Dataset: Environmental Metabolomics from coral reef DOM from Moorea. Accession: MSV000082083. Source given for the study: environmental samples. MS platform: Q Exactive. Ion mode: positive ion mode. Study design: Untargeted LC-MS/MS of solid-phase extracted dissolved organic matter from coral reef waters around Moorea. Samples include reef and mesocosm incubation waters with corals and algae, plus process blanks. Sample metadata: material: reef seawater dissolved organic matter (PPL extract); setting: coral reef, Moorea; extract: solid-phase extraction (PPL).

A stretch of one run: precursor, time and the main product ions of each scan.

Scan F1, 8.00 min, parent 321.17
93.0701 25
95.0857 28
107.0856 33
119.0859 31
121.1015 26
133.1016 30
145.1012 29
159.1171 35
173.0965 34
173.1327 27
175.1124 26
183.1170 27
201.1278 25
243.1388 36
257.1544 33
261.1487 29
275.1646 29
285.1489 26
289.1444 25
303.1594 64
303.1955 37
321.1697 100

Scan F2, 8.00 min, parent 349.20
95.0856 35
105.0702 35
107.0857 48
109.0650 30
119.0857 39
133.1015 29
135.0807 39
147.0810 29
157.1019 38
159.1174 32
171.1174 35
183.1171 29
187.1122 30
229.1233 31
243.1384 31
271.1335 45
285.1856 29
313.1801 34
317.1399 31
331.1540 36
331.1907 62
349.2012 100

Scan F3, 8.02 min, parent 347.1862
81.0702 13
95.0858 15
105.0702 14
107.0855 15
109.1013 12
119.0857 13
121.1016 12
133.1012 12
135.0808 12
145.1015 14
159.1172 14
171.1176 12
173.0970 12
205.1229 19
227.1074 12
269.1546 16
283.1697 12
287.1647 14
291.1229 33
301.1804 15
329.1753 29
347.1858 100

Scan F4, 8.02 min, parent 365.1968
93.0701 39
95.0857 35
105.0701 33
107.0859 36
109.0652 40
119.0860 33
133.1017 36
145.1016 35
147.1173 49
157.1015 37
159.1171 39
171.1171 34
199.1125 40
203.1070 34
217.1234 34
227.1079 36
245.1171 33
273.1852 43
287.1647 44
301.1796 54
347.1862 100
365.1966 72

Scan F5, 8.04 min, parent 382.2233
81.0702 5
85.0287 7
125.0600 8
133.1015 5
139.0757 7
147.1171 9
161.1330 9
193.1229 5
195.1384 8
217.1228 8
232.1186 15
245.1175 5
255.1749 6
273.1851 20
283.1696 9
291.1959 18
301.1799 26
319.1903 17
329.1747 6
333.1705 5
347.1863 100
365.1970 55

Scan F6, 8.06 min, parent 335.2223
81.0702 20
95.0858 28
119.0858 20
133.1014 16
145.1016 15
157.1015 16
159.1173 22
167.0708 20
171.1171 24
173.1328 39
185.1328 16
199.1485 21
205.1229 33
217.1230 26
219.1387 31
243.1384 45
253.1953 16
281.1900 18
299.2002 47
305.2113 60
317.2113 100
335.2223 54

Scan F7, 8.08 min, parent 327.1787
81.0703 11
93.0701 14
95.0857 15
105.0700 12
107.0860 16
109.0653 14
109.1016 13
111.1173 24
119.0857 16
121.1018 13
133.1016 12
145.1014 12
147.1172 12
171.1171 11
175.0757 14
189.0912 10
189.1286 11
207.1024 11
217.1231 13
231.1386 16
235.0958 11
327.1808 100

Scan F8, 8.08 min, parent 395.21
93.0702 51
107.0859 64
119.0857 56
121.1014 87
133.1015 64
147.1173 53
157.1013 52
165.0914 67
171.1170 78
173.0965 57
175.1123 50
215.1072 51
217.1232 72
231.1384 50
285.1489 61
299.1645 57
303.1593 66
317.1757 52
331.1912 76
349.2016 70
377.1998 65
395.2120 100

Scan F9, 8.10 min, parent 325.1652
81.0703 21
97.0650 19
99.0807 64
107.0858 19
109.0650 22
127.0756 21
137.0601 79
159.1172 21
167.0709 35
173.0966 28
177.0915 32
187.1122 34
205.1229 54
215.1073 35
233.1177 100
247.1335 29
251.1277 35
257.1178 24
275.1282 36
293.1385 21
297.0319 45
325.1638 21

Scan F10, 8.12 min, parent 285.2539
85.0650 4
88.1123 12
170.1543 59
197.1652 5
198.1492 100
267.2438 2

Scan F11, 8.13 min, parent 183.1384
81.0702 5
91.0545 8
93.0701 100
95.0858 4
105.0702 8
107.0858 6
109.0651 2
109.1014 3
113.9639 2
123.0807 3
123.1171 7
125.0964 74
133.1014 55
151.1121 22
165.1278 3
183.1382 4

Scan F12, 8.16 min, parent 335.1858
81.0703 35
93.0701 29
95.0857 33
105.0701 35
107.0857 32
109.1016 28
119.0859 41
121.1014 33
131.0861 29
133.1015 38
145.1016 34
147.0807 27
159.1172 31
173.1325 28
197.1328 28
243.1386 29
257.1542 34
271.1702 28
303.1599 33
317.1756 53
317.2116 40
335.1848 100

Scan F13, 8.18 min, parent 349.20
81.0703 50
93.0702 48
95.0857 49
107.0857 54
109.0651 45
119.0857 60
121.1013 46
133.1014 45
145.1014 48
157.1017 48
171.1170 47
173.0965 45
243.1396 46
271.1334 58
271.1682 55
285.1851 52
313.1801 53
317.1384 51
317.1758 45
331.1539 44
331.1910 80
349.2013 100

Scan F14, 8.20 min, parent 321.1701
81.0701 26
93.0700 23
105.0702 23
109.0650 23
119.0858 32
133.1016 29
145.1016 30
159.1169 26
173.0962 29
187.1127 27
201.1275 28
215.1438 30
229.1225 25
243.1379 43
257.1539 27
261.1487 38
271.1333 24
275.1648 24
289.1439 29
303.1593 47
303.1949 25
321.1674 100

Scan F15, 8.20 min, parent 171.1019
79.0545 4
83.0858 100
88.9528 3
89.0712 14
93.0701 12
95.0858 4
97.0650 6
111.0807 24
121.0651 4
125.0964 2
139.0757 4
156.0939 2
157.0862 3

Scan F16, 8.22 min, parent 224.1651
107.0856 2
110.0604 2
124.0753 2
136.0759 2
138.0916 6
150.0912 3
152.1075 4
163.0999 4
164.1072 22
178.1230 4
180.1384 2
206.1545 74
224.1651 100

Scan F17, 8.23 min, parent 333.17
81.0702 26
93.0701 32
95.0858 27
105.0700 32
107.0858 37
119.0856 33
121.1014 26
133.1013 29
145.1018 33
151.0757 27
157.1015 35
159.1173 26
171.1172 25
213.1282 30
227.1430 31
255.1388 36
273.1490 35
287.1646 30
297.1856 32
315.1594 42
315.1960 48
333.1689 100

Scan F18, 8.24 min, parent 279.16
79.0546 20
91.0544 24
93.0701 21
105.0701 26
119.0857 24
121.1012 22
131.0857 25
133.1013 25
143.0859 18
145.1016 43
147.1172 96
159.1172 46
161.1328 46
169.1013 43
171.1171 40
173.1331 18
187.1122 46
189.1278 64
219.1383 28
233.1542 21
261.1488 36
279.1595 100

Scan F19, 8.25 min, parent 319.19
81.0701 20
93.0701 23
95.0859 20
105.0701 19
107.0859 24
119.0858 21
121.1014 22
145.1014 32
157.1017 25
163.1122 19
171.1175 23
199.1121 23
213.1280 18
238.1530 17
241.1234 18
255.1748 19
259.1331 22
273.1838 19
283.1698 24
301.1442 21
301.1804 50
319.1911 100

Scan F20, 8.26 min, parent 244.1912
81.0701 6
83.0858 8
93.0700 7
95.0857 4
97.0650 4
107.0857 6
109.1013 3
111.0806 4
121.1013 4
135.1170 2
149.1328 29
159.1171 6
166.1593 22
167.1433 14
177.1276 4
184.1699 5
194.1542 6
212.1648 100

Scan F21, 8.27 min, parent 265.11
81.0701 44
95.0857 53
105.0701 49
119.0857 56
123.0807 46
131.0856 55
133.1014 47
145.1016 67
149.0236 55
151.1122 62
152.0792 60
159.1172 73
173.0966 60
187.1122 78
191.1065 52
205.0861 50
205.1228 100
216.1312 50
219.1384 58
233.1190 55
247.1329 69
247.1699 50

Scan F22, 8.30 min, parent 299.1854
81.0702 77
93.0701 67
95.0857 58
105.0701 78
107.0857 78
109.0652 44
109.1015 67
119.0857 88
121.1014 55
133.1016 86
147.0809 60
147.1171 100
157.1015 61
161.0968 78
165.1280 54
171.1168 45
175.1127 49
179.1071 55
189.0913 80
193.1234 53
207.1019 57
221.1157 43

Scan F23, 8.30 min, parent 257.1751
79.0546 6
81.0702 80
83.0858 6
85.0651 29
91.0545 8
93.0701 3
95.0857 86
97.0650 5
97.1014 2
99.0807 6
105.0701 10
107.0858 4
119.0858 11
121.1014 8
123.1170 10
135.1171 3
137.1327 7
147.1171 33
165.1278 22
183.1383 10
201.1489 5
257.1753 100

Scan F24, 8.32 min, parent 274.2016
79.0546 2
81.0702 9
84.0811 4
85.0651 2
93.0702 2
95.0858 6
105.0700 3
107.0857 2
119.0859 4
121.1015 3
135.1172 5
147.1172 5
164.1437 3
165.1279 3
182.1545 100
200.1651 3
238.1809 3
256.1913 33
257.1754 14
274.2018 43

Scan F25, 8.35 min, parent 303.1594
81.0703 22
93.0702 27
105.0702 17
107.0859 20
119.0859 29
123.0810 18
131.0495 24
133.1014 24
137.0602 19
157.1017 19
163.0759 24
173.0599 30
183.1169 19
187.0758 18
197.1331 21
201.1270 18
211.1132 23
243.1387 48
257.1543 21
285.1491 33
285.1853 20
303.1590 100

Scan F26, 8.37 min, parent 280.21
201.0466 1
202.0502 2
219.0576 8
220.0610 15
235.1970 1
280.2063 100

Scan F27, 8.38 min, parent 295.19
79.0546 65
81.0702 100
83.0858 22
91.0545 73
93.0701 90
95.0494 23
95.0858 83
105.0702 60
107.0858 64
109.1015 31
117.0701 25
119.0858 68
121.1014 28
131.0859 21
133.1014 64
143.0859 28
147.1172 33
157.1015 22
175.1485 53
185.1329 36
203.1437 25
295.1905 87

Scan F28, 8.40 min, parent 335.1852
81.0702 13
85.0651 7
93.0701 10
95.0858 11
105.0702 8
107.0858 11
109.1015 8
119.0859 9
121.1015 7
133.1015 8
145.1016 9
157.1017 8
159.1175 9
215.1069 7
215.1433 8
243.1381 7
257.1545 9
289.1797 8
303.1590 10
317.1753 13
317.2116 8
335.1836 100

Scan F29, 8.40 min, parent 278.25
162.1041 2
163.1120 4
233.1906 100
278.2487 54

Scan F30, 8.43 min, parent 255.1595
83.0858 2
95.0858 5
107.0858 3
109.1015 17
111.0807 3
123.1170 2
125.0964 5
135.0807 5
135.1171 2
137.0964 6
139.0757 14
149.1329 12
151.1124 2
151.1485 12
153.0914 3
167.1434 9
175.1487 2
177.1277 2
191.1436 5
193.1591 4
195.1384 100
255.1598 9

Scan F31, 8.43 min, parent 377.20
81.0703 23
93.0702 23
95.0857 28
107.0858 28
119.0859 29
121.1015 24
123.0806 25
133.1015 23
143.0859 21
145.1015 27
171.1170 21
203.1065 21
215.1072 24
271.1685 23
281.1544 26
285.1491 28
299.1648 32
313.1795 23
341.1756 25
345.1700 22
359.1866 45
377.1953 100

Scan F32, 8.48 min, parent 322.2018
83.0495 6
105.0702 3
119.0858 8
171.1176 2
173.0966 4
187.1122 9
189.1280 4
227.1435 7
241.1595 5
259.1695 3
269.1543 5
287.1646 100
304.2023 3
305.1749 24
322.2037 13

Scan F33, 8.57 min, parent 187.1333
79.0546 7
81.0702 45
88.0218 3
93.0701 3
95.0858 100
105.0702 3
123.0807 35

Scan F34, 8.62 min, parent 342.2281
81.0701 9
83.0858 6
85.0286 22
93.0698 8
95.0857 14
97.0286 100
99.0443 12
107.0858 6
109.1014 10
115.0392 69
119.0854 6
175.1484 15
193.1593 7
215.1064 5
226.1807 11
228.1963 21
233.1181 6
247.1332 6
293.1400 12
307.1544 5
307.1906 6
324.2702 5

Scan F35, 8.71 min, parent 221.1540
93.0700 30
95.0856 33
105.0701 28
107.0857 37
109.0650 18
119.0857 30
121.0650 18
123.0806 32
133.1013 30
135.1170 37
137.0600 20
143.0856 19
145.1014 23
147.0807 30
147.1171 24
159.1171 18
161.0964 37
161.1328 30
175.1485 23
185.1327 38
203.1433 55
221.1538 100

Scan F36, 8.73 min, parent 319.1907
79.0545 67
81.0702 51
83.0494 25
91.0544 100
93.0701 68
95.0857 32
105.0701 63
107.0857 38
117.0701 63
119.0858 63
129.0700 41
131.0858 76
133.1014 39
135.0807 32
143.0857 32
145.1014 36
157.1014 51
165.0912 42
171.1172 27
185.1327 30
301.1800 34
319.1901 82

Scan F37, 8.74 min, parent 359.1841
81.0701 8
83.0494 6
93.0699 9
95.0855 8
105.0702 7
107.0857 9
109.1014 7
119.0858 7
121.1013 6
133.1012 7
135.0811 8
143.0861 6
145.1013 8
157.0439 9
157.1017 7
173.0968 6
197.1328 6
211.1126 6
281.1534 6
341.1745 8
341.2121 6
359.1841 100

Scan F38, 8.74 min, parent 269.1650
105.0701 100
122.0966 35
269.1649 25

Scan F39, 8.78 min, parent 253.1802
81.0701 12
83.0858 12
85.0650 100
93.0700 34
95.0856 13
105.0701 23
107.0857 17
111.0806 12
113.0599 52
119.0857 18
121.1014 9
133.1013 16
143.0858 13
147.1171 15
159.1171 18
161.1328 12
175.1484 16
177.1277 28
185.1328 21
203.1434 32
221.1540 35
235.1695 9

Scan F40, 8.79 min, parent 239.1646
79.0545 14
81.0702 24
85.0650 100
91.0544 17
93.0701 39
95.0857 11
97.0650 12
105.0701 28
107.0857 15
111.0807 38
113.0599 41
119.0857 19
131.0857 15
133.1014 34
147.1171 24
161.1328 14
175.1121 21
177.1279 14
185.1329 14
203.1435 15
221.1541 16
239.1657 22

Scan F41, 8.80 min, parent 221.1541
81.0701 10
85.0650 49
91.0544 9
93.0701 100
95.0857 17
105.0701 20
107.0857 17
111.0806 8
113.0599 15
119.0857 13
133.1013 11
143.0857 17
145.1014 7
147.1171 11
157.1015 9
159.1172 16
161.1328 18
175.1485 10
177.1277 11
185.1328 27
203.1435 31
221.1541 36

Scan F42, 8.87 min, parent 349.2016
93.0700 35
107.0856 35
119.0856 33
133.1012 37
145.1014 32
157.1013 29
173.0963 29
183.1171 28
187.1121 31
193.0861 30
203.1070 31
211.1486 36
219.1017 40
229.1229 36
257.1541 96
261.1481 28
271.1696 38
275.1643 35
285.1853 44
313.1800 42
331.1911 74
349.2011 100

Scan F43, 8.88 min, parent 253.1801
81.0702 19
93.0700 21
95.0493 84
95.0857 25
105.0701 23
107.0857 31
109.0650 19
119.0857 27
121.1014 27
127.0755 100
133.1013 26
143.0858 15
147.1171 19
159.1170 18
161.1329 18
175.1121 19
175.1484 18
185.1327 23
193.1226 71
203.1434 32
221.1180 22
221.1536 25

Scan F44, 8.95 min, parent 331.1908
81.0700 16
99.0441 16
105.0701 16
107.0856 15
109.1015 43
111.0807 23
111.1170 33
119.0859 14
133.1015 14
145.1014 16
157.1015 17
159.0807 29
171.1172 17
173.0967 15
185.0959 24
203.0711 14
211.1122 15
269.1904 21
271.1701 14
285.1854 16
313.1800 40
331.1904 100

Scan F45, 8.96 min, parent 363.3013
93.0701 5
95.0857 7
105.0702 5
107.0856 6
119.0856 7
121.1014 5
131.0858 5
133.1015 7
145.1016 6
159.1172 5
171.1169 5
183.1168 5
187.1120 5
225.1280 5
271.1692 5
285.1486 6
313.1797 5
317.2967 6
331.1909 5
345.2060 7
345.2907 59
363.3012 100

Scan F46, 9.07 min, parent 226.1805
79.0545 6
81.0701 28
83.0857 26
93.0700 12
95.0856 25
97.0649 8
97.1013 18
100.0757 6
107.0856 21
110.0965 6
111.0805 8
114.0914 6
121.1013 19
124.1122 9
138.1279 7
163.1483 37
173.1327 11
180.1749 83
181.1588 12
198.1854 11
208.1698 10
226.1805 100

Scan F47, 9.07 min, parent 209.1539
79.0545 5
81.0701 12
83.0857 3
84.9599 3
93.0700 6
95.0856 12
97.0649 3
105.0699 2
107.0856 9
109.1014 3
121.1013 5
131.0856 6
133.1013 3
135.0806 3
135.1168 3
149.0963 4
149.1328 5
153.0911 3
173.1327 8
191.1433 4
193.1225 5
209.1539 100

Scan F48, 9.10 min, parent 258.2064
81.0701 10
83.0857 7
93.0700 4
95.0856 8
97.0649 3
97.1013 6
107.0856 8
109.1013 2
111.0805 3
121.1013 7
125.0962 2
131.0857 3
135.1169 2
163.1483 22
173.1327 8
180.1749 24
181.1588 10
191.1434 2
198.1853 4
208.1698 6
226.1805 100

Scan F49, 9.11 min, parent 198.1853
81.0701 36
83.0858 60
93.0699 18
95.0856 22
97.0649 14
97.1012 38
100.0758 18
107.0858 27
109.1015 12
111.0808 16
114.0916 16
121.1014 29
123.1169 7
125.0965 12
128.1071 7
135.1172 13
138.1279 25
163.1483 66
180.1117 9
181.1590 30
184.1329 11
198.1852 100

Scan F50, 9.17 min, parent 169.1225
79.0546 2
81.0702 9
91.0544 9
93.0700 24
94.0735 2
95.0492 2
95.0857 29
105.0702 2
107.0857 3
109.0650 5
109.1014 32
111.0805 3
119.0857 26
123.0806 2
125.0963 16
133.1013 3
137.0963 100
151.1120 6
169.1225 25

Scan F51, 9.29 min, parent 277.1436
81.0702 7
93.0701 10
105.0701 17
107.0857 14
119.0856 8
121.1015 9
131.0857 18
145.1013 6
149.0236 100
149.0964 10
157.1015 10
161.0965 8
171.1172 7
175.0756 17
179.1070 13
185.0962 7
201.1280 6
203.0704 12
203.1069 7
217.1230 13
245.1177 16
259.1701 10

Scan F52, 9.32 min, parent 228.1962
81.0701 42
83.0857 36
93.0700 12
95.0856 100
97.0649 9
97.1013 26
105.0700 7
107.0856 8
109.1013 65
111.0805 10
119.0856 18
123.1168 8
133.1012 22
135.1169 6
137.0962 9
147.1169 13
149.1326 7
151.1483 11
175.1483 64
193.1589 25
211.1694 7
228.1960 9

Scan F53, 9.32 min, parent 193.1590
79.0545 9
81.0702 31
85.0650 5
91.0544 14
93.0700 25
95.0857 47
97.0649 8
105.0701 19
107.0857 21
109.1014 27
111.0806 8
119.0857 37
120.0526 6
121.1014 12
123.0805 5
133.1013 38
135.1169 13
137.0964 5
147.1171 20
149.1327 21
175.1484 100
193.1588 99

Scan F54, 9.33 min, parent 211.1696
79.0545 10
81.0702 49
83.0858 34
91.0544 14
93.0701 21
95.0857 100
97.0649 15
97.1013 25
105.0701 16
107.0857 14
109.1014 55
111.0806 10
119.0857 32
133.1013 34
135.1169 9
137.0963 11
147.1171 16
149.1328 12
151.1484 13
175.1484 63
193.1590 23
211.1697 15

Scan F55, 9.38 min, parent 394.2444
111.0077 3
129.0184 100
139.0028 5
157.0135 14
183.0656 4
185.0811 79
203.0915 3
213.0761 3
257.1377 4
259.1543 15
341.1969 12
359.2086 8

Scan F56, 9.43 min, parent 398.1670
81.0703 4
93.0703 3
95.0494 3
95.0860 3
107.0856 4
109.1015 3
119.0858 3
121.1017 3
123.0808 3
133.1014 5
135.0809 3
145.1016 3
283.0307 20
285.0466 8
297.0462 99
313.1791 3
331.1909 4
339.0937 8
349.1634 5
366.2793 3
381.2286 2
398.1668 100

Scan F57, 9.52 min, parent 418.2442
81.0702 3
83.0495 4
93.0702 3
95.0857 3
101.0599 20
107.0859 3
111.0443 42
119.0856 3
129.0548 54
147.0654 26
183.1020 26
199.1119 2
201.1124 100
227.1079 3
245.1175 3
255.1593 6
305.1369 4
311.1490 3
329.1601 12
337.1638 6
387.2025 2
401.2181 31

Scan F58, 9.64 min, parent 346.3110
83.0858 1
100.1122 2
114.1279 32
135.0806 4
135.1169 1
163.1119 2
177.1279 1
233.1903 41
234.1854 3
247.2058 2
328.2990 1
346.3108 100

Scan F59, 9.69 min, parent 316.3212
81.0703 1
85.1014 5
88.0759 15
95.0857 2
102.0916 3
105.0699 1
106.0864 34
107.0855 1
109.1015 1
120.1020 3
133.1015 1
135.1169 1
147.1168 1
167.1067 1
171.1176 2
189.1283 1
217.1231 1
221.1539 1
235.1330 1
249.1483 1
298.2516 1
316.3232 100

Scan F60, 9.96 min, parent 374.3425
83.0857 1
85.1013 13
114.1278 11
126.1278 2
127.1482 1
135.0805 3
166.1229 2
177.1277 1
191.1430 1
248.2010 2
261.2213 2
292.2633 2
374.3417 100

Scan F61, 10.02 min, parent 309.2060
81.0702 13
95.0857 9
107.0856 7
109.1013 7
111.0442 14
119.0857 5
121.1014 8
133.1013 8
135.1170 7
137.0599 100
137.1326 5
147.1171 7
149.0965 6
161.0963 8
163.1118 6
175.1120 7
203.1799 10
213.1639 5
231.1746 18
249.1853 15
277.1799 67
295.1903 22

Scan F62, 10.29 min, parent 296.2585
79.0545 15
81.0701 64
83.0858 30
93.0700 33
95.0856 64
97.0649 11
97.1013 15
107.0857 36
109.1013 42
121.1013 41
123.1170 21
133.1013 11
135.1169 45
137.1326 14
149.1327 19
153.1276 68
163.1483 13
173.1326 13
233.2267 21
243.2110 28
261.2215 50
279.2319 100

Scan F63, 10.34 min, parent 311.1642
135.0442 100
161.0964 46
270.3158 60
311.1643 5
